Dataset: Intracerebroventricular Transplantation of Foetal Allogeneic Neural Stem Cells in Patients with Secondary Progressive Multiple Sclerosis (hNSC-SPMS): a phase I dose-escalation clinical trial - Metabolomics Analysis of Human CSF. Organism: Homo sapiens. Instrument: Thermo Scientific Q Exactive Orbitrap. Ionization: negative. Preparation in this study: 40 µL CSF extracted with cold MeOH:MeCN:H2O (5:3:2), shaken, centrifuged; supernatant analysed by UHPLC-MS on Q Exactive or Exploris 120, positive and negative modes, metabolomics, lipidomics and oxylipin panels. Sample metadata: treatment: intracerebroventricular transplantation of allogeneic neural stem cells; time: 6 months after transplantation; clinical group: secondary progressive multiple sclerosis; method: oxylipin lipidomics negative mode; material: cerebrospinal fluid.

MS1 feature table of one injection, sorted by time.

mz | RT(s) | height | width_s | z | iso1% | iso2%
160.0508 | 25 | 1.2e5 | 16 | - | - | -
147.0667 | 25 | 1.2e5 | 19 | - | - | -
187.0620 | 25 | 1.0e5 | 15 | - | - | -
111.0188 | 25 | 9.5e4 | 16 | - | - | -
191.0569 | 25 | 6.5e4 | 11 | - | - | -
172.0510 | 25 | 4.5e4 | 16 | - | - | -
232.0840 | 25 | 3.9e4 | 11 | - | - | -
183.0669 | 25 | 3.2e4 | 14 | - | - | -
242.1047 | 25 | 2.7e4 | 10 | - | - | -
257.9585 | 25 | 2.7e4 | 9 | - | - | -
186.0668 | 25 | 2.6e4 | 10 | - | - | -
169.0863 | 25 | 2.5e4 | 7 | - | - | -
221.0678 | 25 | 2.3e4 | 5 | - | - | -
226.0734 | 25 | 2.3e4 | 7 | - | - | -
227.0935 | 25 | 2.2e4 | 8 | - | - | -
122.0348 | 25 | 2.9e5 | 16 | - | - | -
136.0506 | 25 | 2.9e5 | 18 | - | - | -
132.0557 | 25 | 2.5e5 | 23 | - | - | -
125.0345 | 25 | 2.0e5 | 18 | - | - | -
145.0511 | 25 | 1.8e5 | 18 | - | - | -
121.0508 | 25 | 1.5e5 | 22 | - | - | -
189.0776 | 25 | 1.2e5 | 17 | - | - | -
171.0669 | 25 | 1.2e5 | 19 | - | - | -
164.0458 | 25 | 1.1e5 | 13 | - | - | -
119.0239 | 25 | 1.0e5 | 17 | - | - | -
113.0344 | 25 | 9.0e4 | 20 | - | - | -
141.0296 | 25 | 7.2e4 | 11 | - | - | -
193.0726 | 25 | 7.0e4 | 13 | - | - | -
205.0728 | 25 | 6.6e4 | 11 | - | - | -
150.0300 | 25 | 6.3e4 | 12 | - | - | -
214.0732 | 25 | 5.1e4 | 11 | - | - | -
172.0621 | 25 | 4.8e4 | 15 | - | - | -
190.0617 | 25 | 4.7e4 | 16 | - | - | -
190.0729 | 25 | 4.3e4 | 15 | - | - | -
135.0190 | 25 | 3.9e4 | 11 | - | - | -
137.0458 | 25 | 3.8e4 | 15 | - | - | -
182.0566 | 25 | 3.8e4 | 11 | - | - | -
153.0297 | 25 | 3.6e4 | 10 | - | - | -
188.0573 | 25 | 3.6e4 | 10 | - | - | -
149.0540 | 25 | 2.9e4 | 9 | - | - | -
237.0993 | 25 | 2.8e4 | 19 | - | - | -
192.9355 | 25 | 2.7e4 | 8 | - | - | -
185.9491 | 25 | 2.6e4 | 7 | - | - | -
170.0565 | 25 | 2.6e4 | 7 | - | - | -
216.8534 | 25 | 2.4e4 | 7 | - | - | -
141.9116 | 25 | 2.2e4 | 11 | - | - | -
140.0456 | 26 | 1.2e5 | 16 | - | - | -
123.0189 | 26 | 7.7e4 | 11 | - | - | -
201.0777 | 26 | 7.3e4 | 16 | - | - | -
138.0299 | 26 | 6.5e4 | 16 | - | - | -
231.0886 | 26 | 3.7e4 | 18 | - | - | -
203.0571 | 26 | 3.6e4 | 10 | - | - | -
135.0666 | 26 | 2.8e4 | 10 | - | - | -
147.0304 | 26 | 2.6e4 | 10 | - | - | -
104.0421 | 26 | 4.0e4 | 17 | - | - | -
209.0677 | 26 | 2.6e4 | 7 | - | - | -
115.0290 | 26 | 2.2e4 | 6 | - | - | -
137.0347 | 27 | 1.5e5 | 15 | - | - | -
118.0399 | 27 | 1.2e5 | 18 | - | - | -
178.0616 | 27 | 9.2e4 | 15 | - | - | -
146.0351 | 27 | 8.9e4 | 16 | - | - | -
202.0730 | 27 | 7.6e4 | 11 | - | - | -
176.0459 | 27 | 5.5e4 | 13 | - | - | -
219.0886 | 27 | 5.2e4 | 16 | - | - | -
198.0781 | 27 | 4.2e4 | 15 | - | - | -
116.0342 | 27 | 3.9e4 | 17 | - | - | -
204.0776 | 27 | 3.7e4 | 31 | - | - | -
213.0778 | 27 | 3.7e4 | 14 | - | - | -
194.0566 | 27 | 3.5e4 | 10 | - | - | -
246.0998 | 27 | 3.0e4 | 10 | - | - | -
168.0407 | 27 | 3.0e4 | 10 | - | - | -
234.0996 | 27 | 2.6e4 | 8 | - | - | -
185.0464 | 27 | 2.6e4 | 5 | - | - | -
117.0447 | 27 | 2.6e4 | 15 | - | - | -
240.0892 | 27 | 2.4e4 | 4 | - | - | -
200.0575 | 27 | 2.3e4 | 7 | - | - | -
252.9970 | 27 | 2.2e4 | 7 | - | - | -
177.0775 | 27 | 8.9e4 | 23 | - | - | -
126.0298 | 27 | 6.0e4 | 17 | - | - | -
142.0401 | 27 | 4.9e4 | 16 | - | - | -
167.0456 | 27 | 3.7e4 | 13 | - | - | -
208.0725 | 27 | 3.2e4 | 11 | - | - | -
210.0782 | 27 | 2.6e4 | 8 | - | - | -
259.1203 | 27 | 2.5e4 | 25 | - | - | -
249.0995 | 27 | 2.5e4 | 9 | - | - | -
135.0292 | 27 | 2.5e4 | 8 | - | - | -
213.0884 | 27 | 2.4e4 | 11 | - | - | -
258.1000 | 27 | 2.4e4 | 6 | - | - | -
204.9657 | 27 | 2.4e4 | 9 | - | - | -
189.0413 | 27 | 2.4e4 | 4 | - | - | -
263.1154 | 27 | 2.3e4 | 13 | - | - | -
162.0778 | 27 | 2.3e4 | 10 | - | - | -
267.9291 | 27 | 2.2e4 | 6 | - | - | -
121.0589 | 27 | 2.1e4 | 5 | - | - | -
112.0504 | 28 | 3.3e4 | 18 | - | - | -
215.0531 | 28 | 2.7e4 | 21 | - | - | -
131.0432 | 28 | 2.4e4 | 10 | - | - | -
155.0705 | 28 | 2.2e4 | 5 | - | - | -
107.0351 | 28 | 1.4e5 | 17 | - | - | -
245.1044 | 28 | 4.3e4 | 25 | - | - | -
228.0890 | 28 | 4.1e4 | 16 | - | - | -
163.0506 | 28 | 3.6e4 | 14 | - | - | -
218.1044 | 28 | 2.7e4 | 13 | - | - | -
199.0722 | 28 | 2.4e4 | 9 | - | - | -
223.0836 | 28 | 2.3e4 | 9 | - | - | -
151.0616 | 29 | 4.0e4 | 17 | - | - | -
174.0775 | 29 | 3.3e4 | 13 | - | - | -
260.1156 | 29 | 2.6e4 | 11 | - | - | -
183.8860 | 29 | 2.2e4 | 7 | - | - | -
190.8732 | 29 | 2.2e4 | 4 | - | - | -
249.1358 | 29 | 2.2e4 | 4 | - | - | -
169.0511 | 29 | 2.9e4 | 11 | - | - | -
144.9224 | 29 | 2.6e4 | 9 | - | - | -
181.0613 | 29 | 3.2e4 | 22 | - | - | -
219.1250 | 29 | 2.2e4 | 2 | - | - | -
146.0814 | 30 | 2.7e4 | 5 | - | - | -
251.1152 | 31 | 2.5e4 | 19 | - | - | -
176.0923 | 31 | 2.3e4 | 4 | - | - | -
201.1129 | 31 | 2.3e4 | 4 | - | - | -
286.9576 | 32 | 6.1e4 | 3 | - | - | -
168.9985 | 32 | 4.0e4 | 3 | - | - | -
279.9121 | 32 | 3.9e4 | 3 | - | - | -
303.9389 | 32 | 3.6e4 | 3 | - | - | -
290.9343 | 32 | 8.8e4 | 3 | - | - | -
184.9029 | 32 | 5.7e4 | 3 | - | - | -
278.9080 | 32 | 4.0e4 | 2 | - | - | -
296.8773 | 32 | 3.9e4 | 2 | - | - | -
210.9498 | 32 | 3.2e4 | 3 | - | - | -
597.0112 | 32 | 2.7e4 | 5 | - | - | -
402.9172 | 33 | 2.3e5 | 2 | 1 | 37 | 26
231.9162 | 33 | 1.2e5 | 3 | - | - | -
306.9085 | 33 | 1.2e5 | 4 | - | - | -
208.9607 | 33 | 1.1e5 | 4 | - | - | -
255.9802 | 33 | 1.0e5 | 3 | 1 | 27 | -
426.9323 | 33 | 8.9e4 | 3 | - | - | -
256.9642 | 33 | 8.1e4 | 3 | - | - | -
154.9828 | 33 | 7.8e4 | 4 | - | - | -
330.9757 | 33 | 6.8e4 | 3 | - | - | -
391.8839 | 33 | 5.9e4 | 2 | - | - | -
261.0470 | 33 | 5.5e4 | 3 | - | - | -
474.9227 | 33 | 5.2e4 | 2 | - | - | -
516.8975 | 33 | 5.2e4 | 2 | - | - | -
216.9951 | 33 | 4.7e4 | 4 | - | - | -
236.9327 | 33 | 4.7e4 | 2 | - | - | -
308.9056 | 33 | 4.4e4 | 3 | - | - | -
378.9077 | 33 | 4.1e4 | 2 | - | - | -
266.9251 | 33 | 3.8e4 | 2 | - | - | -
289.9233 | 33 | 3.5e4 | 2 | - | - | -
530.0923 | 33 | 3.2e4 | 2 | - | - | -
356.9243 | 33 | 3.2e4 | 3 | - | - | -
187.0093 | 33 | 3.0e4 | 2 | - | - | -
148.9488 | 33 | 3.5e5 | 4 | 1 | 12 | 47
203.0044 | 33 | 2.9e5 | 4 | 1 | 12 | 19
114.9874 | 33 | 2.4e5 | 5 | 1 | 14 | 18
129.0033 | 33 | 2.2e5 | 4 | - | - | -
384.9605 | 33 | 2.1e5 | 3 | 1 | 37 | 26
217.0202 | 33 | 1.8e5 | 4 | - | - | -
136.9391 | 33 | 1.3e5 | 4 | - | - | -
500.9204 | 33 | 1.2e5 | 2 | - | - | -
126.9876 | 33 | 1.1e5 | 4 | - | - | -
278.9153 | 33 | 1.0e5 | 3 | - | - | -
146.9696 | 33 | 1.0e5 | 3 | - | - | -
216.9690 | 33 | 9.6e4 | 3 | - | - | -
164.9437 | 33 | 9.5e4 | 4 | - | - | -
234.9351 | 33 | 9.1e4 | 3 | - | - | -
472.9251 | 33 | 8.9e4 | 2 | - | - | -
501.9216 | 33 | 8.3e4 | 2 | - | - | -
200.9888 | 33 | 8.2e4 | 4 | - | - | -
139.9830 | 33 | 8.0e4 | 4 | - | - | -
314.9701 | 33 | 7.8e4 | 3 | - | - | -
278.9252 | 33 | 7.6e4 | 3 | - | - | -
243.9800 | 33 | 7.6e4 | 2 | - | - | -
316.9854 | 33 | 6.8e4 | 3 | - | - | -
247.0311 | 33 | 6.4e4 | 3 | - | - | -
253.9645 | 33 | 6.2e4 | 2 | - | - | -
360.9420 | 33 | 5.9e4 | 2 | - | - | -
313.9224 | 33 | 5.7e4 | 3 | - | - | -
398.9760 | 33 | 5.6e4 | 2 | - | - | -
143.0191 | 33 | 5.2e4 | 3 | - | - | -
243.0362 | 33 | 5.1e4 | 3 | - | - | -
498.9411 | 33 | 5.1e4 | 2 | - | - | -
529.0914 | 33 | 5.0e4 | 3 | - | - | -
308.8863 | 33 | 5.0e4 | 3 | - | - | -
201.0251 | 33 | 4.9e4 | 3 | - | - | -
260.9511 | 33 | 4.8e4 | 2 | - | - | -
369.9604 | 33 | 4.6e4 | 2 | - | - | -
275.0628 | 33 | 4.5e4 | 2 | - | - | -
330.9493 | 33 | 4.3e4 | 2 | - | - | -
197.0050 | 33 | 4.2e4 | 3 | - | - | -
260.9193 | 33 | 4.2e4 | 3 | - | - | -
532.8706 | 33 | 4.0e4 | 1 | - | - | -
192.9755 | 33 | 3.9e4 | 3 | - | - | -
280.9128 | 33 | 3.9e4 | 2 | - | - | -
219.8453 | 33 | 3.7e4 | 3 | - | - | -
470.9047 | 33 | 3.6e4 | 2 | - | - | -
305.9275 | 33 | 3.6e4 | 3 | - | - | -
200.0047 | 33 | 3.6e4 | 2 | - | - | -
153.9988 | 33 | 3.6e4 | 3 | - | - | -
286.9754 | 33 | 3.6e4 | 2 | - | - | -
401.9503 | 33 | 3.3e4 | 2 | - | - | -
